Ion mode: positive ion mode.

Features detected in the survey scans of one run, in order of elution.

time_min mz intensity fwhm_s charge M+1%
15.67 720.720 2.2e1 4 - -
15.68 520.482 6.2e1 30 - -
15.68 645.611 3.8e1 5 - -
15.68 523.505 3.8e1 7 - -
15.68 631.592 3.0e1 5 - -
15.68 138.976 2.6e1 13 - -
15.68 719.735 1.8e1 3 - -
15.68 269.211 9.1e0 5 - -
15.69 664.659 5.9e1 8 - -
15.69 591.567 5.5e1 4 - -
15.69 678.691 4.2e1 7 - -
15.69 654.608 3.9e1 5 - -
15.69 656.602 3.8e1 17 - -
15.69 611.618 3.2e1 5 - -
15.69 663.661 3.1e1 7 - -
15.69 629.559 2.5e1 4 - -
15.69 369.273 1.3e1 4 - -
15.69 644.598 5.9e1 7 - -
15.69 638.644 5.8e1 8 - -
15.69 689.673 2.8e1 5 - -
15.69 700.672 2.8e1 15 - -
15.69 500.514 2.6e1 7 - -
15.69 105.955 1.2e1 5 - -
15.70 569.579 4.8e1 19 - -
15.70 525.511 4.0e1 4 - -
15.70 533.483 2.5e1 6 - -
15.70 559.507 2.3e1 4 - -
15.70 442.862 1.0e1 4 - -
15.70 117.963 1.0e1 7 - -
15.71 492.449 3.8e1 9 - -
15.71 601.552 2.2e1 4 - -
15.71 110.018 1.6e1 9 - -
15.71 114.016 1.4e1 10 - -
15.72 553.547 5.3e1 17 - -
15.72 496.487 5.3e1 4 - -
15.72 644.608 5.2e1 6 - -
15.72 639.647 2.5e1 6 - -
15.73 551.530 6.1e1 5 - -
15.73 607.601 5.7e1 6 - -
15.73 186.980 4.5e1 9 - -
15.73 484.481 4.2e1 7 - -
15.73 504.452 2.6e1 11 - -
15.73 505.448 1.6e1 5 - -
15.73 454.438 1.6e1 5 - -
15.73 483.482 1.4e1 5 - -
15.74 589.543 3.8e1 7 - -
15.74 511.507 3.1e1 3 - -
15.74 715.685 2.4e1 5 - -
15.74 543.553 1.7e1 6 - -
15.75 555.559 4.2e1 27 - -
15.75 647.622 3.7e1 13 - -
15.75 468.446 2.7e1 8 - -
15.75 165.987 1.8e1 3 - -
15.75 284.915 1.4e1 4 - -
15.75 566.880 1.3e1 5 - -
15.75 748.757 8.1e0 3 - -
15.75 672.628 4.3e1 5 - -
15.75 585.505 2.2e1 6 - -
15.75 430.917 1.9e1 5 - -
15.75 245.875 1.4e1 4 - -
15.75 136.021 1.3e1 4 - -
15.76 567.558 5.9e1 6 - -
15.76 666.658 5.9e1 4 - -
15.76 581.576 5.7e1 11 - -
15.76 628.578 5.0e1 13 - -
15.76 586.522 4.9e1 7 - -
15.76 686.649 4.1e1 10 - -
15.76 690.677 3.8e1 6 - -
15.76 625.626 3.4e1 6 - -
15.76 480.445 3.2e1 7 - -
15.76 490.434 1.9e1 5 - -
15.76 184.887 1.5e1 5 - -
15.77 595.594 5.8e1 15 - -
15.77 600.543 5.2e1 17 - -
15.77 690.685 4.3e1 6 - -
15.77 430.911 1.7e1 5 - -
15.78 607.588 5.6e1 9 - -
15.78 591.567 5.5e1 6 - -
15.78 523.499 4.3e1 11 - -
15.78 619.601 4.1e1 6 - -
15.78 506.471 3.9e1 9 - -
15.78 518.466 3.7e1 7 - -
15.78 514.513 3.2e1 5 - -
15.78 673.635 3.1e1 4 - -
15.78 765.470 1.4e1 3 - -
15.79 577.552 4.9e1 8 - -
15.79 666.676 4.5e1 3 - -
15.79 146.979 3.5e1 20 - -
15.79 544.488 3.2e1 5 - -
15.79 570.493 3.1e1 3 - -
15.79 100.009 2.7e1 3 - -
15.79 456.440 1.7e1 4 - -
15.80 498.497 5.5e1 19 - -
15.80 496.478 5.2e1 2 - -
15.80 676.670 5.2e1 8 - -
15.80 537.513 5.0e1 18 - -
15.80 609.614 4.6e1 6 - -
15.80 570.584 4.1e1 5 - -
15.80 186.975 3.3e1 4 - -
15.80 145.954 3.3e1 2 - -
15.80 645.601 3.2e1 3 - -
15.80 647.610 3.2e1 5 - -
15.80 504.449 2.5e1 2 - -
15.80 701.669 2.5e1 5 - -
15.80 635.622 4.7e1 8 - -
15.80 539.521 4.5e1 4 - -
15.80 702.673 4.0e1 7 1 66
15.80 715.659 2.1e1 4 - -
15.80 313.231 1.4e1 5 - -
15.80 751.490 9.1e0 5 - -
15.81 537.513 5.0e1 18 - -
15.81 652.667 4.8e1 3 - -
15.81 549.520 3.8e1 7 - -
15.81 679.695 2.4e1 4 - -
15.81 466.427 2.0e1 5 - -
15.81 101.004 1.6e1 5 - -
15.82 572.510 4.5e1 6 - -
15.82 692.692 3.5e1 5 - -
15.82 611.608 3.0e1 5 - -
15.82 170.092 9.8e0 4 - -
15.83 579.558 6.7e1 12 - -
15.83 141.983 4.8e1 16 - -
15.83 575.534 4.1e1 5 - -
15.83 702.685 3.3e1 4 - -
15.83 421.333 2.3e1 6 - -
15.83 717.702 1.2e1 4 - -
15.84 579.569 6.3e1 4 - -
15.84 182.961 3.9e1 7 - -
15.84 528.542 3.2e1 6 - -
15.84 483.456 1.6e1 5 - -
15.84 491.422 9.1e0 5 - -
15.85 610.619 6.6e1 9 - -
15.85 558.495 3.8e1 20 - -
15.85 544.478 3.6e1 3 - -
15.85 430.917 2.5e1 3 - -
15.85 516.459 1.9e1 6 - -
15.86 563.529 5.9e1 11 - -
15.86 677.676 3.4e1 11 - -
15.86 665.667 3.1e1 4 - -
15.86 712.668 2.9e1 5 - -
15.86 186.981 2.9e1 12 - -
15.86 530.454 2.2e1 4 - -
15.86 617.572 4.6e1 9 - -
15.86 637.641 3.8e1 5 - -
15.86 716.696 3.0e1 5 - -
15.86 668.593 2.5e1 4 - -
15.86 556.465 2.2e1 5 - -
15.87 624.624 6.8e1 11 - -
15.87 649.628 3.9e1 4 - -
15.87 728.707 3.1e1 4 - -
15.87 100.010 3.0e1 6 - -
15.87 731.736 1.4e1 5 - -
15.88 589.541 5.5e1 9 - -
15.88 583.575 3.9e1 7 - -
15.88 441.318 3.7e1 5 - -
15.88 486.489 2.0e1 5 - -
15.88 103.952 2.0e1 3 - -
15.88 685.654 1.9e1 4 - -
15.88 105.953 1.3e1 6 - -
15.89 496.486 5.2e1 6 - -
15.89 535.494 3.6e1 5 - -
15.89 143.064 3.3e1 12 - -
15.89 514.527 2.9e1 4 - -
15.89 689.667 2.6e1 5 - -
15.89 694.699 2.5e1 4 - -
15.89 545.479 2.0e1 6 - -
15.89 483.478 1.9e1 6 - -
15.89 715.676 1.8e1 4 - -
15.89 185.114 1.1e1 5 - -
15.90 534.496 6.4e1 5 - -
15.90 565.542 5.9e1 13 - -
15.90 546.504 4.9e1 5 - -
15.90 647.624 4.1e1 3 - -
15.90 549.513 3.9e1 6 - -
15.90 485.342 3.9e1 10 - -
15.90 542.548 3.8e1 6 - -
15.90 521.473 3.5e1 8 - -
15.90 584.619 2.5e1 5 - -
15.91 579.559 6.0e1 3 - -
15.91 658.615 5.8e1 14 - -
15.91 113.015 3.0e1 13 - -
15.91 683.626 2.1e1 3 - -
15.91 599.517 2.0e1 5 - -
15.91 591.568 5.3e1 4 - -
15.91 686.655 3.8e1 5 - -
15.91 702.670 3.3e1 4 - -
15.91 740.701 1.8e1 6 - -
15.91 105.955 1.7e1 5 - -
15.92 567.566 6.2e1 10 - -
15.92 512.513 5.9e1 12 1 40
15.92 688.671 5.1e1 7 - -
15.92 539.534 4.5e1 12 - -
15.92 661.631 3.7e1 13 - -
15.92 675.643 3.3e1 4 - -
15.92 495.468 2.1e1 7 - -
15.92 129.985 1.6e1 6 - -
15.92 695.705 1.5e1 2 - -
15.93 621.613 6.2e1 7 - -
15.93 652.661 5.7e1 4 - -
15.93 614.552 5.4e1 3 - -
15.93 572.515 5.0e1 13 - -
15.93 643.592 2.5e1 6 - -
15.93 487.350 2.0e1 3 - -
15.93 362.927 1.9e1 3 - -
15.93 721.763 1.1e1 3 - -
15.94 662.648 6.2e1 4 1 66
15.94 553.551 5.2e1 4 - -
15.94 587.534 3.2e1 6 - -
15.94 631.584 3.1e1 6 - -
15.94 714.691 2.5e1 7 - -
15.94 500.511 2.5e1 3 - -
15.94 103.958 2.1e1 5 - -
15.94 249.910 1.7e1 4 - -
15.95 569.576 4.6e1 8 - -
15.95 682.641 2.9e1 3 - -
15.95 112.514 2.8e1 14 - -
15.95 502.436 1.4e1 4 - -
15.96 581.577 5.7e1 5 - -
15.96 383.309 5.0e1 4 - -
15.96 506.465 3.9e1 8 - -
15.96 704.704 3.6e1 4 - -
15.96 561.509 3.2e1 9 - -
15.96 730.691 2.0e1 5 - -
15.96 713.671 1.4e1 5 - -
15.97 644.602 6.2e1 11 1 53
15.97 383.301 5.3e1 6 - -
15.97 146.979 4.3e1 25 - -
15.97 732.718 2.7e1 3 - -
15.97 752.688 1.3e1 4 - -
15.97 609.609 4.9e1 3 - -
15.97 654.638 4.2e1 4 - -
15.97 494.454 4.0e1 3 - -
15.97 694.700 3.3e1 4 - -
15.97 573.525 2.5e1 4 - -
15.97 143.067 2.4e1 5 - -
15.97 531.389 1.8e1 5 - -
15.97 101.964 1.4e1 4 - -
15.97 772.778 1.3e1 4 - -
15.98 588.535 6.7e1 5 - -
15.98 526.516 6.1e1 8 - -
15.98 591.560 5.7e1 6 - -
15.98 541.545 4.1e1 5 - -
15.98 484.482 3.7e1 20 - -
15.98 626.554 3.4e1 3 - -
15.98 480.444 2.8e1 4 - -
15.98 728.700 2.2e1 6 - -
15.98 758.756 1.6e1 3 - -
15.98 765.457 8.1e0 3 - -
15.99 605.578 5.4e1 21 - -
15.99 563.526 5.0e1 4 - -
15.99 546.496 4.5e1 8 - -
15.99 684.631 3.5e1 12 - -
15.99 136.023 1.2e1 6 - -
15.99 760.771 1.1e1 4 - -
16.00 678.671 6.3e1 10 - -
16.00 666.684 5.0e1 6 - -
16.00 570.590 3.4e1 4 - -
16.00 413.273 3.3e1 4 - -
16.00 513.503 2.9e1 4 - -
16.01 593.570 6.8e1 5 - -
16.01 660.631 6.3e1 5 - -
16.01 674.653 5.4e1 12 - -
16.01 692.686 4.3e1 7 - -
16.01 584.601 4.1e1 4 - -
16.01 615.556 3.8e1 15 - -
16.01 182.960 3.0e1 8 - -
16.01 587.520 2.9e1 4 - -
16.01 530.472 2.3e1 4 - -
16.01 544.478 2.0e1 3 - -
16.01 468.448 2.0e1 3 - -
16.02 567.561 6.8e1 13 - -
16.02 666.670 4.5e1 14 - -
16.02 633.615 4.5e1 11 - -
16.02 535.504 3.2e1 7 - -
16.02 559.501 2.3e1 7 - -
16.02 507.459 2.0e1 5 - -
16.02 170.096 1.6e1 5 - -
16.02 101.007 1.4e1 7 - -
16.02 619.595 5.6e1 13 - -
16.02 542.558 4.3e1 8 - -
16.02 482.460 4.0e1 19 - -
16.02 521.484 3.4e1 9 - -
16.02 518.464 3.2e1 18 - -
16.02 673.630 2.7e1 3 - -
16.02 641.587 2.5e1 4 - -
16.02 566.877 2.1e1 5 - -
16.02 556.479 2.0e1 6 - -
16.02 129.985 1.8e1 9 - -
16.03 579.557 6.7e1 27 - -
16.03 637.643 4.7e1 8 - -
16.03 690.670 4.6e1 7 - -
16.03 670.617 4.0e1 9 - -
16.03 511.496 3.1e1 6 - -
16.03 744.712 2.3e1 3 - -
16.03 399.303 2.1e1 6 - -
16.03 486.485 2.0e1 4 - -
16.04 600.542 5.5e1 27 - -
16.04 397.292 4.2e1 6 - -
16.04 492.451 2.2e1 5 - -
16.04 110.016 1.5e1 12 - -
16.05 595.584 5.6e1 2 - -
16.05 514.516 3.1e1 9 - -
16.05 585.506 1.8e1 5 - -
16.05 545.479 1.7e1 4 - -
16.05 107.966 9.1e0 5 - -
16.06 157.081 6.2e1 17 - -
16.06 158.963 5.5e1 10 - -
16.06 661.638 3.4e1 8 - -
16.06 143.067 3.2e1 9 - -
16.06 480.454 3.0e1 7 - -
16.06 141.955 2.4e1 3 - -
16.06 516.456 1.6e1 4 - -
16.06 731.706 1.5e1 3 - -
16.07 556.566 5.6e1 15 - -
16.07 332.290 1.2e1 3 - -
16.08 577.550 6.0e1 5 - -
16.08 586.526 5.1e1 3 - -
16.08 649.633 4.5e1 6 - -
16.08 663.648 4.2e1 4 - -
16.08 572.502 4.2e1 11 - -
16.08 523.490 3.8e1 4 - -
16.08 679.681 3.0e1 4 - -
16.08 668.602 2.5e1 5 - -
16.08 487.373 1.6e1 5 - -
16.08 142.991 1.3e1 4 - -
16.08 609.605 5.4e1 9 - -
16.08 665.669 4.5e1 4 - -
16.08 498.490 3.8e1 6 - -
16.08 570.482 3.1e1 5 - -
16.08 265.961 3.0e1 3 - -
16.08 543.438 1.6e1 5 - -
16.08 497.465 1.5e1 4 - -
16.09 640.606 5.0e1 3 - -
16.09 182.963 2.5e1 4 - -
16.09 486.495 2.0e1 6 - -
16.09 498.880 2.0e1 5 - -
16.09 717.688 1.9e1 5 - -
16.09 513.517 1.8e1 11 - -
16.09 483.464 1.5e1 4 - -
16.10 674.646 6.2e1 25 - -
16.10 595.598 5.4e1 3 - -
16.10 537.519 5.0e1 10 - -
16.10 563.530 4.8e1 16 - -
16.10 672.631 4.7e1 20 - -
16.10 702.680 4.3e1 15 - -
16.10 698.656 3.2e1 9 - -
16.10 141.983 2.7e1 5 - -
16.10 634.870 1.7e1 4 - -
16.11 660.635 6.5e1 15 - -
16.11 556.560 4.8e1 4 - -
16.11 597.598 3.8e1 12 - -
16.11 478.422 2.2e1 7 - -
16.11 341.263 1.7e1 7 - -
16.11 284.287 1.2e1 4 - -
16.12 512.507 6.7e1 16 - -
16.12 510.493 6.4e1 25 - -
16.12 506.464 3.5e1 3 1 49
16.12 575.409 1.7e1 4 - -
16.13 607.590 6.4e1 20 - -
16.13 158.960 4.2e1 5 - -
16.13 728.695 2.5e1 7 - -
16.13 142.988 1.7e1 4 - -
16.13 577.541 5.3e1 5 - -
16.13 684.640 3.2e1 10 - -
16.13 442.866 1.1e1 2 - -
16.14 635.611 4.3e1 2 - -
16.14 265.963 3.7e1 5 - -
16.14 675.662 3.5e1 8 - -
16.14 703.668 2.0e1 4 - -
16.15 569.579 6.2e1 7 - -
16.15 619.587 6.0e1 3 - -
16.15 553.544 5.7e1 16 - -
16.15 678.673 5.1e1 5 - -
16.15 631.589 4.7e1 6 - -
16.15 539.523 4.4e1 3 - -
16.15 659.613 3.3e1 7 - -
16.15 704.684 3.2e1 4 - -
16.15 587.525 3.1e1 7 - -
16.15 527.536 2.8e1 5 - -
16.15 653.653 2.7e1 4 - -
16.15 103.956 2.6e1 13 - -
16.16 113.012 2.1e1 7 - -
16.16 530.443 2.0e1 4 - -
16.17 522.495 6.8e1 29 - -
16.17 506.475 3.6e1 2 - -
16.17 498.897 3.1e1 4 - -
16.17 407.328 3.1e1 4 - -
16.18 656.606 5.0e1 6 - -
16.18 184.983 4.2e1 8 - -
16.18 558.492 3.6e1 6 - -
16.18 385.266 1.7e1 3 - -
16.19 621.603 6.2e1 14 - -
16.19 595.586 5.5e1 9 - -
16.19 565.552 5.3e1 3 - -
16.19 667.693 2.8e1 5 - -
16.19 186.976 1.9e1 5 - -
16.19 490.444 1.9e1 4 - -
16.19 306.890 1.4e1 4 - -
16.19 624.638 6.3e1 5 - -
16.19 658.617 5.6e1 20 - -
